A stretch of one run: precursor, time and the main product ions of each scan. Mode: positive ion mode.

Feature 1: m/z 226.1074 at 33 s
70.065	22
84.045	18
84.081	32
86.097	17
96.044	22
108.044	26
126.055	36
180.065	48
208.096	42
226.105	100

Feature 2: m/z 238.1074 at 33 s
58.066	37
72.081	36
84.081	68
87.044	25
146.097	48
192.102	94
194.081	15
195.113	36
220.097	15
238.106	100

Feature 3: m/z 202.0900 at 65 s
72.938	7
86.097	9
130.086	7
131.974	8
160.075	5
160.990	7
179.000	32
184.006	21
200.070	8
202.087	100

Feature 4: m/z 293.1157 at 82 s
51.008	8
70.065	10
84.081	16
130.087	8
152.037	9
164.143	7
180.196	7
207.113	7
247.110	11
293.116	100

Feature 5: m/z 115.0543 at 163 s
69.070	2
70.065	68
72.044	2
72.937	22
73.938	9
74.938	12
90.948	12
91.948	4
100.017	2
115.054	100

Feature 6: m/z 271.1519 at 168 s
72.081	8
84.081	18
86.097	13
105.070	8
110.072	9
133.101	7
157.133	7
193.878	7
204.248	8
271.150	100

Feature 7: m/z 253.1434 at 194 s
81.070	47
93.070	49
121.065	92
139.075	79
189.128	49
193.123	53
199.112	64
217.123	100
235.133	46
253.140	90

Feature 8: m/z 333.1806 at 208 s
83.049	9
93.070	8
119.086	9
164.107	10
180.102	34
194.080	10
209.105	100
210.112	44
287.175	12
333.178	61

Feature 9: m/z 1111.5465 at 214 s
91.910	9
126.022	46
199.149	9
208.065	9
209.132	21
227.143	19
319.243	32
337.253	53
462.267	100
480.278	17

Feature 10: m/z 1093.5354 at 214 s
64.892	7
126.022	56
208.065	14
209.134	11
227.143	13
319.242	32
337.253	55
462.266	100
465.671	8
480.278	15

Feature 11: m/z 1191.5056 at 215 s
126.022	50
199.148	11
208.064	16
209.132	12
227.144	12
227.179	10
319.242	34
337.254	58
462.268	100
480.282	10

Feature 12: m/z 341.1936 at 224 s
81.070	12
84.081	8
93.070	7
95.050	6
109.102	7
137.078	6
160.094	5
219.139	5
276.207	6
341.194	100

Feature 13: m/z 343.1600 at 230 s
136.076	64
164.071	100
180.102	25
211.123	30
225.139	43
269.128	7
270.136	8
271.144	10
283.144	19
285.160	54

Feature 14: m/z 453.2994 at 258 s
95.086	60
107.086	55
119.086	54
133.101	57
145.101	100
159.117	80
173.132	81
175.148	58
187.148	63
453.297	97

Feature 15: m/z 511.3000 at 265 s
70.065	8
105.083	8
138.170	7
297.766	10
407.317	8
457.314	12
511.306	100

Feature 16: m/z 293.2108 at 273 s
69.070	68
81.070	83
83.086	43
95.086	82
107.086	36
109.101	44
151.112	67
168.102	44
275.201	33
293.209	100

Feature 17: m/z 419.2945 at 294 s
119.086	35
145.102	42
159.117	28
161.133	24
173.133	52
185.132	55
187.149	83
199.148	27
233.154	31
419.292	100

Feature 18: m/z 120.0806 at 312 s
53.039	9
70.942	9
79.054	26
91.054	66
92.058	9
93.070	42
103.055	10
105.070	9
117.070	13
120.081	100

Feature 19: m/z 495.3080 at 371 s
58.022	6
104.107	75
126.949	7
135.099	6
163.923	6
184.073	100
184.901	6
495.307	66

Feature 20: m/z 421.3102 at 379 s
95.086	34
119.086	38
145.101	30
147.117	29
173.133	36
175.148	31
187.148	42
199.148	34
201.163	36
421.307	100

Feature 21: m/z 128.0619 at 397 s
55.935	10
59.931	8
85.876	5
100.039	4
118.967	7
128.062	100

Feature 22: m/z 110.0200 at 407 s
67.055	22
69.045	2
72.937	15
77.999	8
79.055	2
81.070	5
87.004	100
90.948	7
96.009	9

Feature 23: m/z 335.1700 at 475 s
171.196	6
191.834	6
193.858	6
201.801	6
217.996	7
222.051	6
331.136	10
332.786	9
333.151	24
335.167	100

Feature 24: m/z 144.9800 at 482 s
62.930	20
103.956	11
121.966	100
144.982	4

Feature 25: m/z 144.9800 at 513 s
62.930	18
103.956	12
121.966	100
144.982	3

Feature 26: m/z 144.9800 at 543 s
62.929	19
103.956	14
121.966	100
144.982	3

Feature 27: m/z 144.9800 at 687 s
50.026	4
62.929	12
103.956	12
121.966	100

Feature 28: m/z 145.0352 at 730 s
62.929	11
84.960	12
97.008	7
102.970	3
103.956	7
104.009	4
121.966	50
122.019	100
140.030	6

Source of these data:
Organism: Mus musculus
Mass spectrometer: Q Exactive
Preparation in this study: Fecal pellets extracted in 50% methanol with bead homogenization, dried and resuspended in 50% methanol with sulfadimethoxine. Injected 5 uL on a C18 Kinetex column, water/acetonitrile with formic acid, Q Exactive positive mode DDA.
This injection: latitude and longitude as deposited: 40.10 N, 107.25 W; material: feces; method: C18 reverse phase, positive mode, Q Exactive; social defeat: SHC; treatment: vehicle (borate-buffered saline); setting: chronic disruption of rhythms; time: day 62; strain: C57BL/6N
Project: ONR Primary - Stool
Tags: GNPS, stool, sleep, metabolomics
